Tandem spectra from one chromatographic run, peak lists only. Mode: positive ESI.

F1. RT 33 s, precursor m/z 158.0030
mass/charge | 78.997 | 97.008 | 106.992 | 125.002
Height | 96 | 396 | 488 | 999

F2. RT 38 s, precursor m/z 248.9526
mass/charge | 80.948 | 82.945 | 96.922 | 126.896 | 128.019 | 130.017 | 202.920 | 220.931 | 225.937 | 243.948
Height | 999 | 108 | 324 | 44 | 80 | 46 | 179 | 146 | 151 | 57

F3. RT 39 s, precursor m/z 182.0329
mass/charge | 99.980 | 117.990 | 136.001 | 141.006 | 159.017
Height | 87 | 999 | 982 | 131 | 135

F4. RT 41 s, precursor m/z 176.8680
mass/charge | 80.948 | 82.945 | 121.985 | 136.001 | 139.995 | 154.011
Height | 999 | 414 | 117 | 83 | 130 | 114

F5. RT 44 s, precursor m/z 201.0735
mass/charge | 80.948 | 82.945 | 118.880 | 139.073 | 155.005 | 159.936 | 164.920 | 168.035 | 177.946 | 186.046 | 186.100 | 201.072
Height | 473 | 767 | 144 | 36 | 47 | 37 | 36 | 40 | 47 | 57 | 62 | 999

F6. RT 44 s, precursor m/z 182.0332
mass/charge | 99.980 | 117.990 | 136.001 | 141.006 | 159.017
Height | 90 | 999 | 980 | 138 | 147

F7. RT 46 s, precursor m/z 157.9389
mass/charge | 78.997 | 84.960 | 97.008 | 102.970 | 106.992 | 120.981 | 125.003 | 148.018
Height | 75 | 448 | 396 | 105 | 509 | 57 | 999 | 47

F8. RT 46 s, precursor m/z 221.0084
mass/charge | 82.014 | 100.024 | 118.035 | 179.981 | 197.992 | 202.997 | 221.008
Height | 101 | 411 | 142 | 962 | 999 | 106 | 61

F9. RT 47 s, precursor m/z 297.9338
mass/charge | 80.948 | 82.945 | 131.109 | 164.920 | 192.987 | 194.972 | 202.926 | 212.984 | 217.989 | 242.866 | 242.953 | 246.947 | 265.967 | 274.855 | 274.880 | 274.906 | 274.934 | 292.926
Height | 89 | 69 | 55 | 85 | 85 | 608 | 69 | 172 | 316 | 59 | 109 | 73 | 108 | 83 | 80 | 74 | 234 | 999

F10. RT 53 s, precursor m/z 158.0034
mass/charge | 78.997 | 97.008 | 106.992 | 123.117 | 125.003
Height | 87 | 372 | 483 | 60 | 999

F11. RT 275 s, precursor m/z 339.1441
mass/charge | 99.044 | 107.086 | 109.065 | 109.101 | 119.085 | 133.101 | 157.101 | 159.117 | 161.096 | 173.096 | 187.111 | 191.106 | 201.091 | 215.106 | 219.100 | 229.122 | 233.116 | 257.117 | 261.114 | 275.128 | 293.140 | 303.123 | 303.159 | 307.128 | 321.136 | 321.173 | 322.130 | 339.147
Height | 297 | 317 | 305 | 328 | 322 | 311 | 356 | 348 | 307 | 475 | 475 | 386 | 366 | 534 | 309 | 493 | 321 | 569 | 341 | 799 | 378 | 595 | 568 | 587 | 999 | 338 | 466 | 889

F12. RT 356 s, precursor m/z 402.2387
mass/charge | 95.086 | 109.065 | 123.080 | 155.107 | 211.145 | 229.155 | 275.128 | 279.123 | 289.107 | 289.144 | 303.162 | 307.118 | 307.154 | 321.133 | 321.170 | 325.128 | 331.154 | 335.112 | 335.149 | 339.144 | 349.127 | 349.165 | 353.123 | 358.154 | 367.137 | 367.175 | 384.228 | 385.140
Height | 388 | 454 | 416 | 501 | 468 | 455 | 512 | 395 | 387 | 490 | 663 | 605 | 427 | 632 | 661 | 372 | 464 | 517 | 485 | 647 | 476 | 927 | 511 | 383 | 916 | 999 | 576 | 375

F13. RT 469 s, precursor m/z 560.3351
mass/charge | 81.070 | 85.065 | 93.070 | 95.049 | 95.086 | 97.065 | 105.070 | 107.085 | 109.065 | 109.101 | 119.086 | 121.101 | 131.086 | 133.101 | 135.080 | 145.101 | 147.081 | 149.096 | 151.076 | 156.102 | 161.096 | 184.074 | 192.137 | 468.289 | 486.297 | 524.317 | 542.329 | 560.336
Height | 98 | 68 | 57 | 88 | 101 | 64 | 68 | 91 | 96 | 71 | 76 | 65 | 65 | 61 | 83 | 78 | 60 | 69 | 65 | 79 | 59 | 67 | 98 | 57 | 132 | 60 | 131 | 999

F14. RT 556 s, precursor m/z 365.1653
mass/charge | 84.081 | 85.084 | 130.086 | 131.090 | 365.165
Height | 530 | 196 | 999 | 500 | 71

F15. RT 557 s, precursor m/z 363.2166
mass/charge | 84.081 | 85.084 | 130.086 | 131.090
Height | 487 | 186 | 999 | 509

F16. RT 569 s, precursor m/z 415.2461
mass/charge | 81.070 | 83.086 | 93.070 | 95.049 | 95.085 | 105.070 | 107.086 | 109.065 | 109.101 | 119.086 | 121.065 | 121.101 | 123.080 | 125.000 | 131.086 | 133.101 | 135.080 | 145.101 | 149.096 | 151.075 | 155.107 | 157.101 | 159.117 | 161.096 | 199.073 | 235.131 | 397.195 | 415.249
Height | 606 | 395 | 545 | 578 | 599 | 562 | 741 | 626 | 681 | 606 | 404 | 564 | 569 | 394 | 419 | 562 | 498 | 560 | 559 | 455 | 381 | 501 | 403 | 482 | 739 | 560 | 462 | 999

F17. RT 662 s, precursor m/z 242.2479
mass/charge | 77.988 | 82.091 | 91.892 | 242.248
Height | 19 | 18 | 20 | 999

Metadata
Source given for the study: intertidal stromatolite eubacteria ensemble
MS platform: Q Exactive
Study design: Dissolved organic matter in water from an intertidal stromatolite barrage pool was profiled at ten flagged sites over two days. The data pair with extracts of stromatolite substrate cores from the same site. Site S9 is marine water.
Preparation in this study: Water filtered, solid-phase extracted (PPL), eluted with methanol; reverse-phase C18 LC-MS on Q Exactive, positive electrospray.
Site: S9
Method: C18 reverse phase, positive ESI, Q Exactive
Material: pool water (dissolved organic matter)
Extract: methanol (100%)
Setting: marine water
Title: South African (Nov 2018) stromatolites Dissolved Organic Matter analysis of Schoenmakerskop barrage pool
